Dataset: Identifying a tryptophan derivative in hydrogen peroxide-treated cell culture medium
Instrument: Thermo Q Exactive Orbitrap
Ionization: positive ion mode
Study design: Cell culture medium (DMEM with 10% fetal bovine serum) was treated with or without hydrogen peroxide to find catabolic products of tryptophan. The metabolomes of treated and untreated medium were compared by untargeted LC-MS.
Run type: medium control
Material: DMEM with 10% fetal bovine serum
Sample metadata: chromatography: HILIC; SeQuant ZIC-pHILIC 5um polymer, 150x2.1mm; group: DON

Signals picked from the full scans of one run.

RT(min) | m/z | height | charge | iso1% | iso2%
24.73 | 676.8096 | 1.2e6 | 1 | 7 | -
24.73 | 862.8104 | 1.0e6 | 1 | 14 | -
24.73 | 842.8010 | 1.0e6 | 1 | 12 | -
24.73 | 747.8281 | 9.8e5 | 1 | 14 | -
24.73 | 685.8278 | 9.0e5 | 1 | 13 | -
24.73 | 946.7926 | 9.0e5 | 1 | 16 | 7
24.73 | 590.8547 | 8.7e5 | 1 | 9 | -
24.73 | 614.8091 | 8.6e5 | 1 | 12 | -
24.73 | 727.8188 | 7.7e5 | 1 | 16 | -
24.73 | 658.7732 | 7.6e5 | 1 | 7 | -
24.73 | 769.8099 | 7.1e5 | 1 | 13 | -
24.73 | 358.8914 | 6.9e5 | - | - | -
24.73 | 831.8101 | 6.3e5 | 1 | 16 | -
24.73 | 420.8657 | 6.0e5 | - | - | -
24.73 | 811.8009 | 6.0e5 | 1 | 16 | -
24.73 | 592.8017 | 5.9e5 | - | - | -
24.73 | 906.7741 | 5.4e5 | 1 | 19 | -
24.73 | 559.8546 | 5.1e5 | 1 | 11 | -
24.73 | 696.8185 | 4.0e5 | 1 | 20 | -
24.73 | 720.7736 | 3.9e5 | - | - | -
24.73 | 957.7829 | 3.8e5 | 1 | 24 | -
24.76 | 168.9455 | 4.2e7 | 1 | 1 | 1
24.76 | 296.9171 | 1.8e7 | 1 | 3 | -
24.76 | 694.8461 | 3.3e6 | 1 | 9 | 5
24.76 | 570.8456 | 3.1e6 | 1 | 9 | 4
24.76 | 106.9718 | 2.8e6 | - | - | -
24.76 | 274.9349 | 2.7e6 | 1 | 3 | -
24.76 | 442.8995 | 2.3e6 | - | - | -
24.76 | 314.9016 | 1.3e6 | - | - | -
24.76 | 758.8190 | 1.2e6 | 1 | 14 | -
24.76 | 968.7738 | 1.0e6 | - | - | -
24.76 | 621.8549 | 9.5e5 | 1 | 14 | -
24.76 | 105.0426 | 9.3e5 | - | - | -
24.76 | 636.7914 | 8.3e5 | 1 | 9 | -
24.76 | 789.8191 | 8.0e5 | 1 | 16 | -
24.76 | 822.7920 | 7.6e5 | 1 | 11 | 5
24.76 | 601.8456 | 6.8e5 | 1 | 13 | -
24.76 | 698.7913 | 6.0e5 | - | - | -
24.76 | 853.7922 | 5.5e5 | 1 | 14 | -
24.76 | 169.9796 | 5.2e5 | - | - | -
24.76 | 633.3480 | 3.6e5 | - | - | -
24.80 | 128.9796 | 2.5e6 | - | - | -
24.80 | 129.0326 | 5.3e5 | - | - | -
24.80 | 234.9812 | 4.5e5 | - | - | -
24.80 | 168.9847 | 4.4e5 | - | - | -
24.83 | 128.9786 | 8.0e5 | - | - | -
24.89 | 128.9266 | 1.7e6 | - | - | -
24.89 | 128.8733 | 6.4e5 | - | - | -
24.91 | 128.9803 | 2.1e6 | - | - | -
24.91 | 128.9272 | 1.7e6 | - | - | -
24.91 | 234.9836 | 3.4e5 | - | - | -
25.08 | 128.9802 | 6.1e5 | - | - | -
25.51 | 144.9273 | 1.2e6 | - | - | -
25.73 | 160.9010 | 2.3e6 | 1 | 1 | 13
25.73 | 250.0504 | 1.5e6 | 1 | 5 | 1
25.73 | 78.9563 | 8.6e5 | - | - | -
25.75 | 94.9300 | 4.7e6 | - | - | -
25.75 | 176.8749 | 3.9e6 | 1 | 1 | 21
25.75 | 96.9281 | 6.9e5 | - | - | -
